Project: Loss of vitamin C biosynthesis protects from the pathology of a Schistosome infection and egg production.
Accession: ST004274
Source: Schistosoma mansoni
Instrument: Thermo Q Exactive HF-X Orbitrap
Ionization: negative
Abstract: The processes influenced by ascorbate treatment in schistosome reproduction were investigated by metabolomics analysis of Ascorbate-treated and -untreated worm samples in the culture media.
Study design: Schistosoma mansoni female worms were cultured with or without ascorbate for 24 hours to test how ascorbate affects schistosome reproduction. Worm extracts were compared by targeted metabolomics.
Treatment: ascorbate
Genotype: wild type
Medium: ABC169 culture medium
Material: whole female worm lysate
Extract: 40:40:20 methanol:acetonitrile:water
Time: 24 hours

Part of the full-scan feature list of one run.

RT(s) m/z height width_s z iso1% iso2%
91 127.051 1.6e5 20 - - -
91 209.057 1.3e5 22 - - -
91 207.051 1.1e5 6 - - -
91 115.053 9.6e4 8 - - -
91 121.040 9.6e4 8 - - -
93 88.040 1.6e6 39 - - -
93 179.056 1.3e6 24 - - -
93 142.051 4.9e5 27 - - -
93 136.040 4.8e5 31 - - -
93 122.024 3.4e5 7 - - -
93 162.020 2.0e5 13 - - -
93 152.035 1.6e5 20 - - -
93 164.035 1.5e5 18 - - -
94 89.024 2.4e6 36 - - -
94 130.051 2.3e5 27 - - -
94 165.067 1.8e5 23 - - -
94 266.090 9.7e4 10 - - -
94 417.155 8.4e4 9 - - -
95 255.310 1.1e6 10 1 16 -
95 130.087 3.3e5 49 - - -
95 194.046 2.3e5 23 - - -
95 112.040 2.0e5 26 - - -
95 239.121 1.8e5 18 - - -
95 112.052 1.5e5 26 - - -
95 792.554 1.4e5 9 - - -
96 114.056 1.4e6 35 - - -
96 283.353 3.8e5 44 - - -
96 172.062 1.6e5 14 - - -
96 93.035 1.6e5 19 - - -
97 138.020 4.3e5 20 - - -
97 114.020 3.2e5 41 - - -
97 123.009 1.7e5 22 - - -
97 139.004 1.4e5 27 - - -
97 233.022 1.4e5 14 - - -
97 135.058 1.1e5 16 - - -
97 257.140 1.1e5 15 - - -
97 70.818 1.0e5 17 - - -
97 136.019 1.0e5 10 - - -
98 255.307 9.8e5 8 1 18 -
98 212.835 7.0e5 14 - - -
98 133.006 6.2e5 18 - - -
98 212.075 2.7e5 34 - - -
98 102.020 2.0e5 34 - - -
98 127.015 1.7e5 51 - - -
98 255.218 1.7e5 14 - - -
98 144.067 1.6e5 33 - - -
98 254.221 1.3e5 25 - - -
98 191.056 1.3e5 22 - - -
98 312.299 1.2e5 10 - - -
98 146.908 1.2e5 16 - - -
98 131.037 1.1e5 11 - - -
98 221.067 9.7e4 13 - - -
99 255.157 9.7e5 8 - - -
99 98.025 6.6e5 36 - - -
99 158.046 1.5e5 25 - - -
99 126.020 1.3e5 23 - - -
99 208.062 1.2e5 24 - - -
99 195.103 1.2e5 19 - - -
99 158.082 1.1e5 15 - - -
99 126.056 8.3e4 18 - - -
101 103.040 1.6e5 16 - - -
101 181.087 1.4e5 6 - - -
101 109.029 1.4e5 53 - - -
101 121.040 1.1e5 14 - - -
101 189.077 1.1e5 7 - - -
101 87.030 1.1e5 16 - - -
101 235.170 9.9e4 8 - - -
101 210.041 9.3e4 13 - - -
102 115.040 1.4e6 52 - - -
102 255.227 1.0e6 20 - - -
102 160.061 3.3e5 34 - - -
102 100.012 2.2e5 38 - - -
102 135.055 2.0e5 20 - - -
102 155.035 9.1e4 5 - - -
102 151.051 8.6e4 8 - - -
103 113.024 9.0e5 26 - - -
103 120.038 3.6e5 20 - - -
103 153.030 1.4e5 22 - - -
103 125.036 1.3e5 15 - - -
103 182.046 1.0e5 14 - - -
103 229.108 9.9e4 7 - - -
103 147.030 9.3e4 8 - - -
104 135.075 8.3e5 17 - - -
104 140.035 1.2e5 30 - - -
104 332.268 1.1e5 8 - - -
105 135.048 4.4e5 17 - - -
105 128.038 3.1e5 24 - - -
105 255.205 1.2e5 15 - - -
106 171.831 3.8e5 7 - - -
106 136.863 1.6e5 32 - - -
106 313.079 1.0e5 14 - - -
107 167.837 1.5e6 8 - - -
107 255.309 8.6e5 15 - - -
107 207.051 1.4e5 10 - - -
108 169.834 1.1e6 8 - - -
108 173.829 1.5e5 17 - - -
110 127.003 8.5e4 15 - - -
111 135.945 2.1e6 5 - - -
111 96.009 2.5e5 42 - - -
111 744.555 1.3e5 8 - - -
111 817.579 1.3e5 31 - - -
112 385.975 2.0e5 35 - - -
112 279.164 1.7e5 7 - - -
112 355.168 1.7e5 17 - - -
112 159.030 1.6e5 31 - - -
112 385.179 1.4e5 35 - - -
112 243.124 1.1e5 5 - - -
112 309.172 9.4e4 9 - - -
113 172.958 9.9e5 15 - - -
113 842.556 3.0e5 11 - - -
113 112.999 2.7e5 34 - - -
113 820.570 2.2e5 11 - - -
113 178.072 2.0e5 16 - - -
113 845.611 2.0e5 39 - - -
113 255.255 1.5e5 23 - - -
113 123.045 1.3e5 35 - - -
113 836.545 1.2e5 13 - - -
114 166.054 2.1e6 31 1 7 5
114 255.159 8.2e5 19 - - -
114 255.310 8.2e5 33 1 20 -
114 255.241 6.9e5 17 - - -
114 95.980 4.8e5 14 - - -
114 116.072 3.5e5 33 - - -
114 283.178 3.5e5 10 - - -
114 465.304 3.1e5 24 - - -
114 283.275 3.1e5 9 - - -
114 199.038 2.8e5 23 - - -
114 121.041 2.6e5 17 - - -
114 870.586 2.1e5 17 - - -
114 299.027 2.0e5 17 - - -
114 163.062 1.7e5 28 - - -
114 167.020 1.7e5 16 - - -
114 136.948 1.6e5 32 - - -
114 138.987 1.6e5 14 - - -
114 293.180 1.6e5 9 - - -
114 272.231 1.3e5 36 - - -
114 308.268 1.2e5 10 - - -
114 232.979 1.2e5 9 - - -
114 793.559 1.1e5 15 - - -
115 599.320 1.1e6 19 1 33 -
115 885.551 4.0e5 10 1 64 -
115 838.561 3.2e5 10 1 54 -
115 187.109 2.9e5 18 - - -
115 154.947 2.9e5 17 - - -
115 298.157 2.6e5 11 - - -
115 240.970 2.4e5 30 - - -
115 242.967 2.0e5 32 - - -
115 186.974 1.6e5 9 - - -
115 283.228 1.6e5 8 - - -
115 723.516 1.4e5 6 - - -
115 179.012 1.2e5 14 - - -
115 211.061 1.2e5 11 - - -
115 103.959 1.1e5 11 - - -
115 810.529 9.5e4 7 - - -
116 270.102 1.5e6 43 1 13 -
116 76.970 1.3e6 16 - - -
116 176.093 1.3e6 34 - - -
116 135.017 7.4e5 14 - - -
116 337.236 7.2e5 20 1 27 -
116 869.611 4.1e5 22 1 46 -
116 283.354 3.4e5 18 - - -
116 96.970 3.2e5 10 - - -
116 237.092 2.8e5 25 - - -
116 105.936 2.5e5 14 - - -
116 139.938 2.4e5 31 - - -
116 345.282 2.2e5 26 - - -
116 353.210 2.2e5 20 - - -
116 109.996 2.0e5 11 - - -
116 413.267 2.0e5 18 - - -
116 196.065 2.0e5 16 - - -
116 346.133 2.0e5 18 - - -
116 896.638 1.8e5 32 - - -
116 90.986 1.6e5 16 - - -
116 843.559 1.5e5 17 - - -
116 91.022 1.5e5 9 - - -
116 98.967 1.1e5 8 - - -
116 103.040 1.0e5 10 - - -
118 353.049 7.9e5 24 - - -
118 83.025 5.5e5 9 - - -
118 221.801 5.5e5 11 - - -
118 120.035 5.4e5 35 - - -
118 379.252 5.1e5 28 1 25 -
118 160.869 4.8e5 7 - - -
118 169.017 4.6e5 13 - - -
118 149.024 4.4e5 42 - - -
118 185.028 4.3e5 19 - - -
118 248.080 3.7e5 24 - - -
118 365.267 3.5e5 18 - - -
118 435.252 2.1e5 16 - - -
118 176.984 1.9e5 22 - - -
118 187.061 1.8e5 49 - - -
118 203.002 1.8e5 19 - - -
118 346.164 1.7e5 14 - - -
118 227.093 1.4e5 30 - - -
118 203.104 1.3e5 7 - - -
118 316.254 1.1e5 9 - - -
118 139.076 1.1e5 11 - - -
118 232.925 1.1e5 10 - - -
118 123.928 1.0e5 7 - - -
119 351.221 1.2e6 26 1 17 -
119 106.041 8.8e5 10 - - -
119 255.227 8.5e5 18 - - -
119 259.120 1.4e5 22 - - -
120 158.871 2.4e6 25 - - -
120 149.001 9.1e5 22 - - -
120 162.866 6.5e5 11 - - -
120 317.251 5.2e5 23 - - -
120 231.033 3.7e5 34 - - -
120 96.977 2.6e5 7 - - -
120 372.312 2.5e5 23 - - -
120 116.958 1.9e5 15 - - -
120 110.993 1.7e5 13 - - -
120 221.093 1.3e5 15 - - -
120 255.216 1.2e5 10 - - -
120 197.118 1.1e5 14 - - -
120 246.057 9.5e4 11 - - -
121 137.940 1.7e6 34 - - -
121 160.868 1.0e6 25 - - -
121 217.048 5.2e5 28 - - -
122 94.998 2.2e5 11 - - -
122 341.196 1.0e5 9 - - -
123 255.242 7.3e5 6 - - -
123 135.048 4.4e5 16 - - -
123 122.025 2.9e5 16 - - -
123 170.997 1.4e5 17 - - -
123 300.263 1.3e5 13 - - -
123 243.124 1.2e5 39 - - -
123 280.236 1.1e5 17 - - -
123 158.989 9.7e4 8 - - -
124 135.049 3.1e5 6 - - -
124 354.052 1.6e5 23 - - -
124 790.539 1.5e5 51 - - -
124 197.049 1.3e5 31 - - -
124 225.008 8.4e4 6 - - -
126 283.192 1.8e5 15 - - -
126 135.050 1.7e5 19 - - -
126 311.223 1.4e5 11 - - -
126 257.140 9.3e4 6 - - -
126 183.103 9.1e4 14 - - -
126 165.979 8.9e4 9 - - -
127 162.866 4.0e5 17 - - -
127 199.007 2.6e5 41 - - -
127 244.965 1.3e5 34 - - -
127 233.022 1.3e5 31 - - -
128 252.124 1.7e5 20 - - -
128 300.939 1.5e5 20 - - -
128 117.929 1.4e5 42 - - -
128 315.064 1.0e5 17 - - -
128 319.228 9.5e4 7 - - -
128 283.228 9.4e4 8 - - -
129 916.607 1.4e5 19 - - -
130 100.946 8.1e5 14 - - -
130 158.912 3.8e5 42 - - -
130 116.936 3.4e5 7 - - -
130 87.047 3.2e5 15 - - -
130 94.998 2.2e5 20 - - -
130 122.025 1.9e5 7 - - -
130 243.160 1.3e5 13 - - -
130 211.061 1.1e5 6 - - -
130 250.145 1.1e5 7 - - -
130 227.023 9.1e4 8 - - -
130 131.037 8.4e4 14 - - -
132 179.989 2.0e5 25 - - -
134 141.924 1.4e5 39 - - -
134 86.000 1.3e5 9 - - -
134 157.006 1.1e5 26 - - -
134 135.056 1.1e5 9 - - -
134 101.042 9.6e4 13 - - -
135 116.928 1.1e6 6 - - -
135 180.067 1.2e5 11 - - -
135 98.956 1.2e5 10 - - -
135 127.051 1.2e5 14 - - -
136 339.200 2.1e6 60 - - -
136 265.148 6.1e5 40 - - -
136 312.172 5.9e5 59 - - -
136 182.915 4.9e5 10 - - -
136 116.958 3.9e5 15 - - -
136 172.991 2.9e5 15 - - -
136 136.991 2.0e5 35 - - -
136 229.181 1.8e5 14 - - -
136 144.111 1.7e5 33 - - -
136 184.913 1.6e5 13 - - -
136 177.096 1.3e5 23 - - -
136 403.179 1.2e5 14 - - -
136 223.134 1.0e5 11 - - -
136 101.080 9.2e4 23 - - -
136 695.312 8.7e4 18 - - -
137 297.153 1.3e6 60 - - -
137 293.176 4.3e5 40 - - -
137 225.425 2.7e5 24 - - -
137 109.942 1.6e5 22 - - -
137 257.212 1.6e5 30 - - -
138 79.957 2.9e5 10 - - -
138 249.150 1.4e5 14 - - -
138 155.111 1.2e5 31 - - -
138 237.125 1.1e5 7 - - -
138 316.254 1.0e5 7 - - -
138 371.172 9.8e4 10 - - -
139 160.911 3.6e5 41 - - -
139 135.075 3.3e5 7 - - -
139 255.310 2.8e5 8 - - -
139 447.134 1.9e5 22 - - -
140 153.900 4.6e5 17 - - -
140 793.559 1.3e5 16 - - -
140 89.026 9.4e4 23 - - -
140 127.899 8.5e4 13 - - -
141 114.959 1.0e6 9 - - -
141 340.203 4.9e5 24 - - -
141 459.327 1.2e5 46 - - -
141 130.051 1.0e5 15 - - -
141 120.038 1.0e5 26 - - -
143 309.171 4.9e5 35 - - -
143 120.923 1.1e5 13 - - -
143 353.343 9.4e4 14 - - -
144 255.226 2.9e5 16 - - -
144 792.576 1.1e5 27 - - -
146 180.957 8.6e4 20 - - -
147 445.199 9.5e4 8 - - -
148 114.959 1.4e6 7 - - -
149 292.083 4.6e5 33 - - -
151 326.188 6.1e5 61 - - -
151 766.540 4.1e5 45 - - -
151 183.913 1.4e5 41 - - -
151 738.508 1.3e5 23 - - -
151 227.023 1.0e5 10 - - -
151 294.179 1.0e5 20 - - -
152 83.050 9.0e5 33 - - -
152 795.573 1.3e5 27 - - -
152 299.946 1.1e5 5 - - -
153 847.627 1.9e5 24 - - -
154 750.544 1.1e5 14 - - -
155 398.200 3.8e5 18 - - -
155 313.165 2.3e5 35 - - -
155 184.913 2.2e5 7 - - -
155 748.529 2.2e5 33 1 63 -
155 72.993 2.1e5 13 - - -
155 155.005 2.1e5 16 - - -
155 191.943 1.5e5 11 - - -
155 307.065 1.1e5 8 - - -
156 135.047 2.5e5 13 - - -
156 792.555 2.3e5 57 - - -
156 794.570 2.3e5 64 - - -
156 201.150 1.5e5 7 - - -
157 151.903 1.4e6 22 - - -
157 209.155 1.3e6 24 - - -
157 262.882 1.0e6 9 - - -
157 248.973 1.0e6 11 - - -
157 370.169 6.2e5 24 - - -
157 96.977 4.7e5 6 - - -
157 251.979 4.2e5 14 - - -
157 722.513 4.1e5 28 - - -
157 189.944 3.5e5 10 - - -
157 846.623 2.7e5 55 - - -
157 211.915 2.5e5 14 - - -
157 176.951 2.3e5 11 - - -
157 300.939 2.3e5 11 - - -
157 128.942 2.2e5 10 - - -
157 239.140 1.6e5 5 - - -
159 253.145 1.7e6 18 1 16 -
159 264.881 9.7e5 8 - - -
159 114.943 6.7e5 6 - - -
159 209.916 6.3e5 9 - - -
159 140.939 6.2e5 8 - - -
159 383.733 5.5e5 8 - - -
159 79.957 4.5e5 6 - - -
159 259.109 4.1e5 17 - - -
159 203.872 3.7e5 8 - - -
159 182.905 2.8e5 17 - - -
159 241.145 2.5e5 25 - - -
159 255.240 2.4e5 10 - - -
159 353.813 2.4e5 8 - - -
159 98.025 2.1e5 10 - - -
159 221.862 1.9e5 5 - - -
159 144.992 1.5e5 11 - - -
159 173.907 1.5e5 9 - - -
159 331.265 1.4e5 8 - - -
159 71.014 1.2e5 8 - - -
159 159.030 9.5e4 18 - - -
160 231.870 3.6e5 8 - - -
160 787.597 1.2e5 7 - - -
160 141.019 1.0e5 8 - - -
161 151.902 7.1e5 16 - - -
161 229.872 4.5e5 9 - - -
161 184.913 2.3e5 6 - - -
161 127.015 1.0e5 8 - - -
162 344.166 2.9e5 31 - - -
162 116.926 2.7e5 7 - - -
162 723.516 2.3e5 16 - - -
163 236.879 2.2e6 10 - - -
163 238.877 2.0e6 9 - - -
163 116.958 2.0e6 10 - - -
163 112.986 1.1e6 11 - - -
163 249.981 8.0e5 17 - - -
163 117.931 8.0e5 9 - - -
163 327.810 4.7e5 9 - - -
163 225.426 4.2e5 26 - - -
163 205.922 4.0e5 8 - - -
163 325.812 4.0e5 9 - - -
163 759.566 3.6e5 7 - - -
163 314.729 2.4e5 10 - - -
